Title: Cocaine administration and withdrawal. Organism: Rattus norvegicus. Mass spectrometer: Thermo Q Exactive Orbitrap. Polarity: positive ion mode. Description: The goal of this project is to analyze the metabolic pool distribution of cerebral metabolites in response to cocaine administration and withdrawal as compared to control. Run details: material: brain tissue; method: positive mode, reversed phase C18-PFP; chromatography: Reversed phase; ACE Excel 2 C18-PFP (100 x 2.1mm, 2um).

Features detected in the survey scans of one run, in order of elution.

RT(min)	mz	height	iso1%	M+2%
3.45	945.9	4.8e4	-	-
3.45	872.9	4.5e4	-	-
3.45	701.7	3.7e4	-	-
3.45	847.1	4.9e4	-	-
3.45	710.1	3.6e4	-	-
3.45	930.7	3.6e4	-	-
3.45	947.9	3.4e4	-	-
3.45	873.3	3.4e4	-	-
3.46	729.6	6.8e4	-	-
3.46	725.8	6.7e4	-	-
3.46	720.3	3.7e4	-	-
3.46	925.8	3.6e4	-	-
3.47	208.2	7.2e4	-	-
3.47	876.9	6.4e4	55	-
3.47	911.8	5.1e4	-	-
3.47	880.9	4.4e4	-	-
3.47	887.6	4.2e4	-	-
3.47	225.1	4.0e4	-	-
3.47	258.2	3.9e4	-	-
3.47	886.7	3.9e4	-	-
3.47	734.3	3.9e4	-	-
3.47	209.1	3.7e4	-	-
3.47	894.7	3.3e4	-	-
3.47	704.7	3.3e4	-	-
3.47	652.3	1.4e5	40	23
3.47	870.3	9.1e4	-	-
3.47	732.1	7.3e4	-	-
3.47	986.0	4.8e4	-	-
3.47	326.8	4.5e4	-	-
3.47	735.6	3.6e4	-	-
3.47	318.3	3.4e4	-	-
3.48	732.7	1.5e5	-	-
3.48	976.6	6.2e4	60	-
3.48	748.9	5.4e4	-	-
3.48	689.7	4.1e4	-	-
3.48	839.4	3.8e4	-	-
3.48	320.4	3.3e4	-	-
3.48	337.4	3.3e4	-	-
3.49	445.9	9.9e4	-	-
3.49	959.7	4.7e4	-	-
3.49	892.8	4.1e4	-	-
3.49	352.2	3.9e4	-	-
3.49	95.3	3.7e4	-	-
3.49	609.0	3.6e4	-	-
3.49	704.2	3.4e4	-	-
3.49	657.4	9.8e4	-	-
3.49	449.8	9.7e4	-	-
3.49	425.2	7.2e4	-	-
3.49	882.8	7.1e4	-	-
3.49	446.9	7.0e4	-	-
3.49	747.1	5.9e4	-	-
3.49	313.0	5.7e4	-	-
3.49	450.7	5.2e4	-	-
3.49	311.1	5.1e4	-	-
3.49	655.6	4.5e4	-	-
3.49	760.1	4.4e4	-	-
3.49	240.1	4.2e4	-	-
3.49	749.6	4.1e4	-	-
3.49	774.2	4.0e4	-	-
3.49	733.4	3.9e4	-	-
3.49	736.1	3.6e4	-	-
3.49	330.4	3.3e4	-	-
3.50	766.6	1.4e5	62	26
3.50	884.2	1.4e5	-	-
3.50	270.0	9.7e4	-	-
3.50	606.9	9.7e4	-	-
3.50	423.2	9.3e4	-	-
3.50	598.8	8.8e4	54	26
3.50	603.0	8.1e4	-	-
3.50	312.0	7.9e4	-	-
3.50	605.7	7.4e4	-	-
3.50	632.3	7.2e4	-	-
3.50	895.6	6.6e4	70	-
3.50	603.8	5.9e4	-	-
3.50	804.7	5.3e4	-	-
3.50	773.6	5.0e4	-	-
3.50	792.6	5.0e4	-	-
3.50	271.1	4.9e4	-	-
3.50	298.0	4.6e4	-	-
3.50	426.2	4.4e4	-	-
3.50	825.2	4.4e4	-	-
3.50	842.8	4.1e4	-	-
3.50	833.2	3.9e4	-	-
3.50	782.2	3.8e4	-	-
3.50	845.6	3.6e4	-	-
3.50	314.2	3.6e4	-	-
3.50	332.0	3.3e4	-	-
3.51	738.2	1.4e5	-	-
3.51	134.3	1.4e5	-	-
3.51	136.2	1.3e5	-	-
3.51	448.8	1.3e5	-	-
3.51	796.9	1.2e5	22	17
3.51	382.1	1.1e5	-	-
3.51	785.2	1.1e5	47	-
3.51	376.4	1.1e5	-	-
3.51	604.7	1.1e5	-	-
3.51	447.9	1.0e5	-	-
3.51	255.2	1.0e5	-	-
3.51	850.7	1.0e5	-	-
3.51	202.2	1.0e5	-	-
3.51	607.8	9.0e4	-	-
3.51	579.0	8.4e4	-	-
3.51	315.0	7.9e4	-	-
3.51	152.2	7.3e4	-	-
3.51	316.0	7.2e4	-	-
3.51	593.1	7.1e4	-	-
3.51	415.2	7.1e4	-	-
3.51	683.6	6.4e4	-	-
3.51	241.1	6.4e4	-	-
3.51	776.0	5.8e4	73	-
3.51	862.6	5.7e4	-	-
3.51	427.2	5.5e4	-	-
3.51	580.1	5.4e4	56	-
3.51	330.9	5.2e4	-	-
3.51	296.1	5.0e4	-	-
3.51	238.2	4.2e4	-	-
3.51	953.7	3.9e4	-	-
3.51	795.1	3.8e4	-	-
3.51	801.9	3.7e4	-	-
3.51	242.1	3.7e4	-	-
3.51	612.8	3.6e4	-	-
3.51	564.0	3.6e4	-	-
3.51	256.2	3.6e4	-	-
3.51	615.8	3.6e4	-	-
3.51	717.0	3.5e4	-	-
3.51	137.2	3.5e4	-	-
3.51	791.7	3.5e4	-	-
3.51	942.2	3.4e4	-	-
3.51	809.1	3.4e4	-	-
3.51	594.0	1.3e5	-	-
3.51	179.3	1.3e5	-	-
3.51	250.1	8.5e4	-	-
3.51	918.9	6.9e4	41	-
3.51	746.6	6.3e4	-	-
3.51	444.9	4.7e4	-	-
3.51	424.2	4.5e4	-	-
3.51	691.4	4.4e4	-	-
3.51	758.7	4.2e4	-	-
3.51	269.0	4.1e4	-	-
3.51	908.9	3.8e4	-	-
3.51	536.9	3.6e4	-	-
3.51	434.9	3.3e4	-	-
3.52	588.6	7.6e4	39	-
3.52	215.1	5.1e4	-	-
3.52	921.1	4.7e4	53	-
3.52	947.4	3.6e4	-	-
3.52	878.7	3.3e4	62	-
3.53	289.1	6.5e4	-	-
3.53	682.1	3.5e4	-	-
3.54	214.0	6.0e4	-	-
3.54	260.2	4.3e4	-	-
3.54	859.5	7.7e4	-	-
3.54	685.8	4.8e4	-	-
3.54	117.2	4.4e4	-	-
3.54	852.0	4.3e4	-	-
3.54	860.8	3.6e4	-	-
3.54	924.3	3.5e4	-	-
3.55	696.4	8.5e4	41	-
3.55	357.9	8.3e4	-	-
3.55	348.7	6.9e4	-	-
3.55	218.0	6.6e4	-	-
3.55	631.0	5.2e4	-	-
3.55	817.6	3.7e4	-	-
3.55	963.3	3.5e4	-	-
3.56	896.2	5.2e4	-	-
3.56	340.3	4.6e4	35	-
3.56	799.5	3.9e4	-	-
3.56	686.8	3.6e4	-	-
3.56	770.7	5.0e4	-	-
3.56	824.6	4.8e4	-	-
3.56	416.3	4.4e4	-	-
3.56	948.6	4.3e4	-	-
3.56	834.4	4.1e4	-	-
3.56	329.2	3.8e4	-	-
3.57	390.3	8.8e4	30	-
3.57	261.2	4.2e4	-	-
3.57	399.3	4.0e4	-	-
3.57	687.4	3.9e4	-	-
3.57	329.4	3.6e4	-	-
3.57	962.8	3.4e4	-	-
3.57	209.1	3.4e4	-	-
3.58	818.3	6.4e4	-	-
3.58	208.2	3.6e4	-	-
3.58	811.3	3.6e4	-	-
3.58	714.0	3.7e4	-	-
3.59	806.7	6.0e4	-	-
3.59	836.0	4.2e4	-	-
3.59	854.7	3.8e4	-	-
3.59	207.0	3.4e4	-	-
3.59	842.8	3.3e4	-	-
3.60	764.2	1.3e5	-	-
3.60	842.2	5.6e4	-	-
3.60	372.2	4.8e4	-	-
3.60	911.5	4.4e4	-	-
3.60	668.9	4.3e4	-	-
3.60	847.8	3.9e4	-	-
3.60	969.9	3.9e4	-	-
3.60	306.2	1.1e5	21	13
3.60	884.2	5.0e4	-	-
3.60	823.8	4.2e4	-	-
3.60	915.6	4.1e4	-	-
3.60	970.5	4.0e4	-	-
3.60	890.8	3.3e4	-	-
3.61	807.1	1.3e5	20	-
3.61	343.2	8.4e4	37	-
3.61	953.2	4.1e4	-	-
3.61	839.2	3.3e4	-	-
3.62	690.9	7.5e4	45	-
3.62	740.4	7.2e4	38	-
3.62	869.0	5.3e4	-	-
3.62	688.4	4.8e4	-	-
3.62	304.2	4.7e4	-	-
3.62	937.4	3.8e4	-	-
3.62	798.3	3.7e4	-	-
3.62	685.7	3.6e4	-	-
3.62	804.6	3.3e4	-	-
3.62	824.2	7.1e4	-	-
3.62	370.7	6.8e4	-	-
3.62	871.4	4.4e4	-	-
3.62	362.2	4.3e4	-	-
3.63	745.6	9.5e4	74	-
3.63	990.1	5.4e4	-	-
3.63	905.1	5.1e4	-	-
3.63	438.3	4.4e4	-	-
3.63	973.2	4.1e4	-	-
3.63	959.6	3.7e4	71	-
3.63	848.2	3.5e4	-	-
3.63	859.2	3.4e4	-	-
3.63	698.3	3.3e4	-	-
3.64	905.7	9.9e4	50	-
3.64	897.1	7.9e4	39	-
3.64	951.4	7.1e4	44	-
3.64	914.5	5.4e4	-	-
3.64	377.2	5.4e4	-	-
3.64	891.4	4.9e4	-	-
3.64	927.6	3.3e4	-	-
3.64	891.9	1.3e5	27	-
3.64	913.7	8.0e4	58	-
3.64	861.6	5.0e4	-	-
3.64	688.9	5.0e4	-	-
3.64	832.7	3.9e4	-	-
3.64	928.6	3.7e4	60	-
3.64	971.8	3.4e4	-	-
3.64	995.3	3.3e4	-	-
3.64	843.7	3.3e4	-	-
3.65	860.9	4.3e4	-	-
3.65	974.0	3.7e4	-	-
3.65	869.7	3.6e4	-	-
3.66	818.1	4.3e4	-	-
3.66	855.3	4.1e4	-	-
3.66	394.4	3.9e4	-	-
3.66	686.3	3.4e4	41	-
3.67	938.3	6.0e4	84	-
3.67	674.3	3.5e4	51	-
3.67	978.5	3.5e4	75	-
3.68	704.3	5.3e4	-	-
3.68	384.3	5.1e4	29	-
3.68	939.2	4.4e4	54	-
3.68	834.8	4.0e4	-	-
3.69	352.3	1.3e5	25	-
3.69	952.8	6.3e4	-	-
3.69	972.7	4.9e4	-	-
3.69	460.4	4.3e4	-	-
3.69	935.8	4.3e4	-	-
3.69	730.8	4.0e4	-	-
3.69	805.6	3.6e4	-	-
3.69	903.4	3.5e4	81	-
3.69	121.2	3.4e4	-	-
3.69	443.5	3.3e4	-	-
3.69	162.0	5.4e4	-	-
3.69	806.3	4.1e4	-	-
3.70	540.4	5.1e4	-	-
3.70	909.5	3.9e4	48	-
3.70	89.3	3.6e4	-	-
3.71	820.3	5.6e4	-	-
3.71	721.7	3.6e4	63	-
3.71	910.0	3.6e4	-	-
3.71	220.1	5.4e4	-	-
3.71	382.1	4.7e4	-	-
3.73	787.1	6.8e4	-	-
3.73	866.0	5.2e4	-	-
3.73	921.1	3.8e4	-	-
3.73	866.7	1.2e5	-	-
3.73	298.1	1.1e5	-	-
3.73	183.0	1.0e5	-	-
3.73	828.4	7.9e4	46	-
3.73	407.1	6.9e4	-	-
3.73	103.2	6.5e4	-	-
3.73	431.0	4.8e4	-	-
3.73	787.6	4.7e4	-	-
3.73	425.9	4.0e4	36	-
3.73	409.0	3.8e4	-	-
3.73	402.5	3.8e4	-	-
3.73	290.0	3.5e4	-	-
3.73	364.3	3.5e4	-	-
3.73	555.6	3.4e4	-	-
3.74	414.7	1.4e5	29	-
3.74	168.1	1.3e5	-	-
3.74	359.2	1.1e5	-	-
3.74	430.0	8.8e4	-	-
3.74	424.0	8.3e4	-	-
3.74	179.5	7.6e4	-	-
3.74	363.2	7.2e4	-	-
3.74	312.8	6.9e4	-	-
3.74	400.2	6.7e4	-	-
3.74	406.3	5.2e4	-	-
3.74	475.5	5.2e4	-	-
3.74	392.5	5.0e4	-	-
3.74	429.3	4.8e4	-	-
3.74	398.4	4.4e4	-	-
3.74	974.4	4.3e4	-	-
3.74	373.2	3.7e4	-	-
3.74	318.3	3.5e4	-	-
3.74	413.3	3.4e4	-	-
3.74	408.0	3.3e4	-	-
3.74	945.3	3.3e4	-	-
3.75	360.2	6.7e4	-	-
3.75	345.2	4.9e4	-	-
3.75	297.3	4.9e4	-	-
3.75	954.4	4.7e4	-	-
3.76	378.0	1.5e5	42	-
3.76	377.0	1.1e5	-	-
3.76	361.2	1.1e5	40	-
3.76	161.1	6.0e4	-	-
3.76	562.4	5.0e4	53	-
3.76	346.3	4.3e4	-	-
3.76	185.2	9.9e4	-	-
3.76	376.1	6.8e4	-	-
3.76	276.2	5.2e4	-	-
3.76	95.5	5.2e4	-	-
3.76	660.9	4.6e4	-	-
3.76	210.0	3.4e4	-	-
3.77	749.6	4.3e4	-	-
3.77	954.8	4.3e4	-	-
3.77	375.0	4.2e4	-	-
3.78	874.2	1.0e5	-	-
3.78	194.2	5.2e4	-	-
3.78	881.4	4.3e4	-	-
3.78	585.0	4.2e4	-	-
3.78	751.8	4.1e4	-	-
3.78	993.7	3.3e4	-	-
3.78	710.5	5.2e4	-	-
3.78	438.2	4.6e4	-	-
3.79	445.9	1.5e5	-	-
3.79	428.3	6.4e4	-	-
3.79	584.4	6.4e4	-	-
3.79	436.5	6.0e4	-	-
3.79	781.2	4.5e4	-	-
3.79	903.1	3.5e4	-	-
3.79	852.3	1.2e5	-	-
3.79	436.9	1.1e5	-	-
3.79	853.0	7.7e4	-	-
3.79	448.1	3.9e4	-	-
3.79	920.4	3.7e4	-	-
3.80	849.4	1.2e5	-	-
3.80	894.5	1.1e5	48	-
3.80	899.3	1.1e5	-	-
3.80	893.5	7.6e4	-	-
3.80	823.9	6.3e4	-	-
3.80	929.1	5.1e4	-	-
3.80	905.3	5.0e4	77	-
3.80	313.1	4.5e4	-	-
3.80	907.1	4.4e4	-	-
3.80	912.8	3.7e4	-	-
3.80	904.2	3.6e4	-	-
3.80	275.2	3.5e4	-	-
3.81	899.9	1.4e5	79	-
3.81	896.6	1.4e5	72	-
3.81	897.3	7.9e4	-	-
3.81	915.2	5.5e4	-	-
3.81	959.6	4.8e4	57	-
3.81	977.1	4.1e4	-	-
3.81	892.3	3.8e4	-	-
3.81	836.8	3.4e4	-	-
3.82	887.6	1.4e5	66	-
3.82	833.0	8.8e4	-	-
3.82	879.3	8.0e4	-	-
3.82	893.0	7.6e4	-	-
3.82	878.6	5.3e4	-	-
3.82	912.2	5.2e4	-	-
3.82	957.0	5.1e4	-	-
3.82	862.5	4.7e4	50	-
3.82	944.7	3.5e4	-	-
3.83	341.0	1.4e5	27	11
3.83	848.1	6.8e4	-	-
3.83	193.2	6.1e4	-	-
3.83	230.1	4.2e4	-	-
3.83	340.3	4.1e4	-	-
3.83	526.3	3.9e4	-	-
3.83	315.1	3.4e4	-	-
3.83	859.2	1.2e5	-	-
3.83	165.1	8.2e4	-	-
3.83	875.6	7.0e4	60	-
3.83	930.1	6.3e4	-	-
3.83	876.2	6.2e4	50	-
3.83	871.7	4.9e4	-	-
3.83	885.3	4.8e4	-	-
3.83	460.3	3.9e4	-	-
3.84	228.1	8.8e4	-	-
3.84	862.9	7.8e4	-	-
